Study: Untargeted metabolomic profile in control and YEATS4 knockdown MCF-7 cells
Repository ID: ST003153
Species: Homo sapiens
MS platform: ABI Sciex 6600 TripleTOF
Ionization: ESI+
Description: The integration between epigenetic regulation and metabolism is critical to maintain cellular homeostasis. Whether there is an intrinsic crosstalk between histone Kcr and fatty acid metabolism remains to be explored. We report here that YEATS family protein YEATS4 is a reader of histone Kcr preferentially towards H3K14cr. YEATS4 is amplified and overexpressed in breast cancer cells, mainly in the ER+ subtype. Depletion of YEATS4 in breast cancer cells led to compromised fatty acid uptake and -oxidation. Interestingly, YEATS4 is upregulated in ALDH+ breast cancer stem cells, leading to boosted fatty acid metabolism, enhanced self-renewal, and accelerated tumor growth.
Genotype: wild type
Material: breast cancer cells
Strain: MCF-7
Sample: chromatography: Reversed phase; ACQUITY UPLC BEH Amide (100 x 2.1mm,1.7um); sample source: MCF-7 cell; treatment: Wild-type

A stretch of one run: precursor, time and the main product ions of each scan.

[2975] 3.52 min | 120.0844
# Ion m/z;abundance
42.008;29
42.925;29
46.071;29
47.056;29
50.912;29
52.071;29
54.978;29
56.050;29
57.037;29
58.066;100
58.950;29
59.079;67
60.043;29
63.020;29
65.039;29
74.059;33
77.038;67
102.099;67

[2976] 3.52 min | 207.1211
# Ion m/z;abundance
42.036;5
77.042;2
79.055;6
91.057;2
93.072;2
103.057;21
107.051;6
120.084;100
131.050;5
161.114;3

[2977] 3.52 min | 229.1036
# Ion m/z;abundance
73.078;6
77.041;6
93.070;6
98.982;6
102.014;6
102.930;11
103.061;17
105.046;6
105.925;6
107.052;11
110.988;6
120.084;100
122.902;6
127.130;6
131.055;6
146.924;17
152.059;6
168.889;6

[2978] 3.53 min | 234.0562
# Ion m/z;abundance
43.018;18
45.034;71
46.066;18
55.057;18
72.084;18
83.051;88
89.065;35
98.111;35
101.065;35
105.059;18
111.044;100
123.061;18
148.116;35
150.138;35
155.077;71
173.086;53
191.159;71
199.100;35

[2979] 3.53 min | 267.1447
# Ion m/z;abundance
56.049;25
58.065;25
74.063;100
98.973;25
104.997;25
116.077;25
120.080;50
122.076;50
137.059;50
149.075;25
152.071;50
162.065;25
166.092;50
167.017;25
191.161;50
200.152;25
225.011;25
226.091;25

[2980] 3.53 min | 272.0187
# Ion m/z;abundance
60.958;33
67.056;33
71.084;33
75.026;67
83.094;33
98.976;33
102.971;33
113.025;33
137.047;33
138.164;33
143.009;33
152.827;33
154.935;33
166.001;33
168.005;33
170.034;33
178.993;100
190.011;67

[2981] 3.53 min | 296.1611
# Ion m/z;abundance
46.065;53
57.035;6
59.050;11
60.082;11
82.021;6
85.032;100
85.868;6
98.993;6
109.071;11
132.061;6
135.044;17
142.096;6
144.107;6
149.027;17
153.062;17
160.032;6
178.993;6
188.234;6

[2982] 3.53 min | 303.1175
# Ion m/z;abundance
62.981;3
85.029;3
135.038;6
152.062;100

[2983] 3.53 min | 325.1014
# Ion m/z;abundance
98.978;4
152.060;4
174.044;100
198.985;7
242.995;3

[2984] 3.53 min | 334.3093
# Ion m/z;abundance
76.911;17
84.043;17
98.980;33
109.109;17
128.096;17
147.090;33
163.956;17
174.040;100
208.929;17
214.956;17
223.264;14
227.137;14
232.932;50
242.995;17
254.260;33
280.275;33
316.295;17
329.165;17

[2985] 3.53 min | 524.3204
# Ion m/z;abundance
57.070;2
67.054;2
81.070;2
83.090;2
88.040;4
93.076;2
95.090;2
106.056;2
111.121;2
247.246;2
265.268;2
339.306;100
345.665;2
352.302;4

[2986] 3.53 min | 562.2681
# Ion m/z;abundance
92.094;8
114.042;8
220.770;8
238.026;8
247.253;8
265.268;8
312.820;8
321.213;8
328.238;8
338.297;8
339.317;93
373.265;8
421.808;8
457.227;100
463.106;8
475.230;64
500.140;8
531.402;8

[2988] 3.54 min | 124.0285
# Ion m/z;abundance
40.990;3
41.916;3
42.036;100
43.039;7
43.914;3
45.935;3
47.073;3
53.037;3
65.043;3
77.046;3
78.035;14
79.040;3
80.051;10
81.057;7
83.000;17
106.043;3
107.055;7
111.008;24

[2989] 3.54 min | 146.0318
# Ion m/z;abundance
57.987;9
58.996;100
86.993;4
100.025;45

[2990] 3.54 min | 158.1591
# Ion m/z;abundance
54.986;40
56.965;20
57.071;20
57.933;80
58.066;100
58.997;100
67.041;20
70.065;40
71.049;20
71.954;40
72.074;20
74.935;40
81.072;40
83.080;20
84.080;40
85.067;20
98.978;100
100.028;80

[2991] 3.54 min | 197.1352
# Ion m/z;abundance
46.064;7
84.082;4
109.055;2
110.036;17
134.102;3
135.035;39
152.060;100

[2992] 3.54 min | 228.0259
# Ion m/z;abundance
82.980;20
84.048;20
84.995;20
95.088;20
98.980;40
100.990;40
103.007;20
110.039;40
111.010;20
112.055;20
112.925;20
125.077;40
127.960;20
134.035;20
135.038;40
137.130;20
145.026;20
152.060;100

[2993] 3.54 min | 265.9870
# Ion m/z;abundance
40.004;6
59.050;6
64.018;6
82.035;6
92.025;6
98.961;12
100.046;6
136.065;100
137.072;24
139.988;18
142.954;12
148.066;24
150.058;24
152.064;12
177.077;12
178.081;12
183.986;12
225.015;12

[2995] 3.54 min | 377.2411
# Ion m/z;abundance
56.085;20
68.024;20
86.101;20
127.084;20
135.105;20
136.069;80
155.939;20
178.075;20
184.081;100
192.040;20
193.103;20
196.008;20
197.137;20
219.867;20
234.892;20
240.770;20
256.979;100
295.204;40

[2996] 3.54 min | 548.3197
# Ion m/z;abundance
103.000;15
137.044;15
170.003;30
184.085;30
189.962;15
209.997;15
276.021;15
293.244;15
335.113;15
363.302;100
364.771;15
402.101;15
427.940;15
428.842;15
437.379;15
439.660;15
440.872;15
529.751;15

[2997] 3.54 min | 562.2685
# Ion m/z;abundance
94.975;17
223.985;8
228.983;8
279.988;8
343.992;7
345.373;7
345.772;7
347.418;8
353.863;7
358.401;7
359.250;7
363.313;17
372.773;8
374.972;8
457.218;100
464.495;8
475.233;83
525.207;8

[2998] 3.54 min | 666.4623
# Ion m/z;abundance
64.004;20
184.083;60
275.132;20
282.255;20
315.102;20
394.079;20
457.224;40
472.223;17
475.251;20
487.241;20
540.535;20
546.948;20
549.739;20
554.594;20
562.289;20
606.224;40
606.906;20
666.461;100

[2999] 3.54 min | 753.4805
# Ion m/z;abundance
61.028;3
126.017;3
184.079;21
201.016;3
219.811;3
261.821;3
348.747;3
350.274;3
358.212;3
386.254;3
397.824;3
436.066;3
448.854;3
454.655;3
666.432;8
675.478;14
709.485;17
753.480;100

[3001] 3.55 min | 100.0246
# Ion m/z;abundance
41.029;50
42.042;50
43.019;43
44.015;43
51.950;43
53.008;43
54.985;43
55.959;43
56.967;50
58.029;50
58.996;100
61.071;43
62.076;43
66.066;43
69.038;50
71.958;50
86.074;50
89.961;50

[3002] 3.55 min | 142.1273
# Ion m/z;abundance
41.041;43
42.997;43
44.050;100
44.934;43
48.066;43
49.071;43
49.928;43
56.960;50
58.031;100
58.959;100
59.954;50
81.043;50
82.046;50
83.001;50
95.019;50
100.970;50
102.023;50
136.182;50

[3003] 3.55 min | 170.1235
# Ion m/z;abundance
44.017;10
50.039;10
53.034;10
55.056;100
57.073;19
59.061;10
65.043;10
68.054;19
69.015;10
70.069;39
79.053;19
81.078;10
81.923;10
83.063;29
92.047;10
97.102;19
107.055;19
110.073;29

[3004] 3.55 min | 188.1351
# Ion m/z;abundance
43.020;10
44.015;10
55.055;73
57.072;24
67.055;26
69.071;14
72.087;19
77.043;10
79.055;51
81.074;10
83.087;100
93.073;14
95.088;10
97.107;24
100.078;19
107.089;42
124.119;14
142.123;14

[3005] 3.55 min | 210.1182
# Ion m/z;abundance
41.038;7
42.034;11
43.012;4
45.036;4
47.000;4
54.935;4
57.035;7
59.062;100
59.887;4
67.055;4
70.064;11
74.054;4
83.083;4
88.082;11
106.089;14
112.086;4
125.047;4
168.059;7

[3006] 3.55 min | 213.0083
# Ion m/z;abundance
41.033;50
42.033;50
56.970;50
72.076;50
72.940;50
80.034;50
81.049;50
94.884;50
95.055;50
96.082;100
97.985;50
106.085;50
110.063;50
112.909;50
120.066;50
130.936;50
140.963;50
149.990;50

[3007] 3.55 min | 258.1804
# Ion m/z;abundance
54.984;2
60.084;5
69.073;6
85.029;100
97.066;4
98.979;54
99.978;2
115.074;2
126.069;6
144.109;2
155.029;5

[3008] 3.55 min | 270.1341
# Ion m/z;abundance
58.975;25
70.071;25
85.032;50
98.979;75
116.960;25
136.059;25
137.057;50
138.055;50
154.081;25
154.937;50
157.084;100
163.945;21
164.960;21
173.072;25
174.172;21
179.101;25
223.969;25
226.140;25

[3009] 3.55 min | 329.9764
# Ion m/z;abundance
91.054;33
98.987;67
104.036;33
107.061;33
119.064;33
133.080;33
136.070;33
154.935;67
182.933;33
198.969;33
204.966;33
216.928;33
223.964;100
228.913;67
241.966;33
256.968;33
270.924;67
288.940;33

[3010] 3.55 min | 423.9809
# Ion m/z;abundance
98.945;33
129.109;33
165.942;33
174.049;67
174.210;33
176.014;33
188.881;33
240.997;67
252.234;29
265.983;67
269.958;33
274.824;33
280.948;33
283.997;33
297.968;33
300.950;33
323.218;33
341.975;100

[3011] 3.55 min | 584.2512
# Ion m/z;abundance
71.043;20
136.087;20
193.082;20
206.246;20
214.942;20
226.223;20
240.005;40
385.277;20
401.456;20
423.917;20
446.924;20
497.218;60
514.352;20
540.391;20
540.950;20
546.196;20
554.240;40
584.254;100

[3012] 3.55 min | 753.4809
# Ion m/z;abundance
53.958;3
104.109;6
184.075;18
202.041;3
236.072;3
349.822;3
372.266;3
437.958;3
526.406;3
539.559;3
576.338;3
584.260;3
611.704;3
666.465;6
675.496;15
688.260;6
709.503;6
753.480;100

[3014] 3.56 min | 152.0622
# Ion m/z;abundance
43.032;6
53.017;2
55.033;3
65.013;2
80.027;8
82.044;4
93.015;2
107.039;4
109.054;4
110.041;56
134.052;5
135.036;100
152.066;19

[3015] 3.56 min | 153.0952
# Ion m/z;abundance
43.029;12
43.908;10
44.035;10
46.937;10
56.040;12
80.051;12
83.047;12
93.013;12
96.052;12
107.033;12
108.040;12
110.035;67
111.042;35
115.094;12
126.942;12
134.039;12
135.035;85
136.034;100

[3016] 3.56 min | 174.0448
# Ion m/z;abundance
40.038;29
55.053;33
56.051;33
70.031;29
71.071;33
73.900;29
79.055;29
80.032;33
86.097;33
93.068;33
93.973;33
107.052;67
108.080;33
118.072;33
130.072;100
136.038;33
145.089;33
157.087;33

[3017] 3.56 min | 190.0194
# Ion m/z;abundance
40.053;29
72.081;29
73.029;29
74.010;29
74.935;33
78.004;33
82.040;29
118.072;100
128.054;33
130.077;33
130.894;33
134.131;33
146.062;67
155.064;33
156.072;67
157.821;33
172.078;33
173.077;67

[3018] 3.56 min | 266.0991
# Ion m/z;abundance
59.051;11
71.012;11
73.034;11
82.035;21
84.046;11
87.042;11
94.067;11
100.044;11
111.059;11
114.071;21
115.077;21
120.089;11
122.067;11
136.065;100
137.067;32
148.063;21
150.062;43
152.059;21

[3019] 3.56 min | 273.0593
# Ion m/z;abundance
46.064;50
64.993;50
84.087;100
85.032;50
98.961;50
107.110;50
122.088;100
127.983;50
152.066;100
154.937;50
171.966;50
174.166;50
176.098;50
183.148;50
185.078;100
190.912;50
196.946;50
202.009;50

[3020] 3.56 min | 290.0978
# Ion m/z;abundance
46.065;67
67.033;33
78.987;67
98.973;33
114.071;33
122.855;33
123.094;33
128.991;67
135.831;33
140.043;33
153.065;33
174.044;100
175.925;29
177.066;29
190.914;33
242.260;33
244.951;33
272.124;33

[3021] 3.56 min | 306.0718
# Ion m/z;abundance
46.985;100
56.966;100
64.022;100
88.042;100
173.085;100
190.018;100
191.138;86
192.914;86
194.146;86
197.126;86
198.771;86
202.131;86
202.887;86
203.845;86
237.874;100
264.959;100
285.033;100
289.181;100

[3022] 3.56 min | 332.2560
# Ion m/z;abundance
55.011;25
60.059;25
85.032;100
86.094;25
98.990;25
135.123;50
149.039;25
151.052;50
159.029;25
184.946;25
186.920;25
191.159;25
210.977;25
212.946;25
218.949;25
223.065;25
255.167;25
332.253;50

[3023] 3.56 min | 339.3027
# Ion m/z;abundance
69.074;4
98.978;34
154.938;4
198.959;6
214.964;4
256.970;100
274.997;7

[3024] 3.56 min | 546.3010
# Ion m/z;abundance
93.881;15
98.979;29
120.970;29
141.879;15
149.072;15
165.063;15
208.010;100
239.761;15
252.018;15
256.972;59
262.069;15
275.748;15
339.311;59
356.684;15
361.285;44
384.968;15
516.288;29
546.295;44

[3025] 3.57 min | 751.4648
# Ion m/z;abundance
184.081;20
208.004;10
335.911;10
339.286;10
348.858;10
366.058;10
388.985;10
398.988;10
441.055;10
441.976;10
476.929;10
480.486;10
494.105;10
604.900;20
673.493;30
707.450;20
749.142;20
751.471;100

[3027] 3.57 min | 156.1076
# Ion m/z;abundance
41.040;15
42.030;15
44.051;15
56.966;15
68.055;15
69.038;15
72.084;15
72.941;30
82.054;30
83.064;75
84.085;15
85.081;30
88.045;15
92.064;15
93.046;60
96.087;30
110.076;100
156.107;30

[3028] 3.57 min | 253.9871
# Ion m/z;abundance
44.022;33
69.073;33
72.944;33
102.991;33
110.072;100
112.012;67
125.992;67
127.989;67
128.989;33
130.989;33
137.087;33
147.902;33
156.090;33
159.172;33
171.982;33
218.104;33
222.203;33
236.126;33

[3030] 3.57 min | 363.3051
# Ion m/z;abundance
62.984;33
77.045;33
81.074;33
93.070;33
95.089;67
107.090;33
109.112;33
136.059;100
147.079;33
163.888;33
169.979;67
171.167;33
226.144;33
228.987;33
255.018;33
303.033;33
322.307;33
345.093;33

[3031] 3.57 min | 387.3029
# Ion m/z;abundance
60.077;50
86.090;50
143.096;50
161.130;50
225.812;43
227.175;100
227.940;50
230.163;50
256.002;50
256.963;50
278.949;100
283.233;50
286.980;50
307.189;50
311.207;50
326.974;50
353.088;50
369.141;50

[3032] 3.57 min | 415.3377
# Ion m/z;abundance
52.967;50
93.074;50
185.960;50
200.813;50
214.935;50
229.066;50
239.176;50
244.964;50
256.986;50
263.981;50
270.878;50
279.104;50
300.986;50
338.988;50
354.998;50
357.026;50
368.722;100
373.031;100

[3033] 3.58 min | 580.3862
# Ion m/z;abundance
77.917;50
90.043;50
185.997;50
193.201;50
262.863;50
275.820;100
282.259;50
290.919;50
332.214;50
363.152;50
395.366;100
444.390;50
460.023;50
464.382;50
475.184;50
476.204;50
490.871;50
528.332;50

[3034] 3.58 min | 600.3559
# Ion m/z;abundance
88.043;33
91.917;33
106.056;33
138.007;33
194.896;33
308.984;33
315.361;33
323.292;33
340.309;33
341.292;33
361.002;67
415.338;100
417.687;33
478.947;33
479.178;33
513.160;33
528.639;33
532.105;67

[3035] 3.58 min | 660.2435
# Ion m/z;abundance
76.111;33
136.862;33
145.863;33
168.004;33
170.967;33
314.874;33
325.981;33
338.822;33
353.223;33
365.083;33
388.827;33
401.048;33
401.735;33
426.990;33
445.867;33
468.891;33
475.196;33
600.214;100

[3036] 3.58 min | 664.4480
# Ion m/z;abundance
115.017;12
124.998;12
153.131;12
184.077;100
211.885;12
214.098;12
258.080;12
313.255;12
331.078;12
387.312;23
390.072;12
396.065;12
415.206;12
428.085;12
495.283;23
551.345;23
602.986;23
608.423;23

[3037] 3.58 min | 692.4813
# Ion m/z;abundance
61.084;20
156.100;20
170.924;20
184.083;60
226.789;20
239.159;20
289.337;40
328.719;20
346.813;20
375.293;20
376.107;40
376.293;20
387.271;20
395.266;20
412.896;20
415.341;40
664.445;40
692.484;100

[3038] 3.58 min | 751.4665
# Ion m/z;abundance
61.055;12
88.099;12
96.029;12
137.927;12
181.825;12
184.079;100
205.933;12
293.752;12
300.260;12
312.848;12
338.662;12
352.692;12
372.659;12
376.039;12
412.430;12
673.474;79
692.465;24
707.479;24

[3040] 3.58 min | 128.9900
# Ion m/z;abundance
42.039;18
42.917;15
51.945;15
52.933;15
53.064;15
56.051;35
56.966;88
58.071;15
61.002;15
62.971;15
69.040;18
70.064;18
81.048;35
82.054;53
83.064;18
84.087;100
87.059;18
111.060;35

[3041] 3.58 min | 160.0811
# Ion m/z;abundance
43.023;10
55.039;10
67.044;19
68.052;19
70.995;10
77.042;19
81.049;19
94.041;19
100.079;19
105.075;39
114.039;49
115.062;100
117.063;60
130.066;19
132.082;39
133.067;19
142.069;19
143.078;39
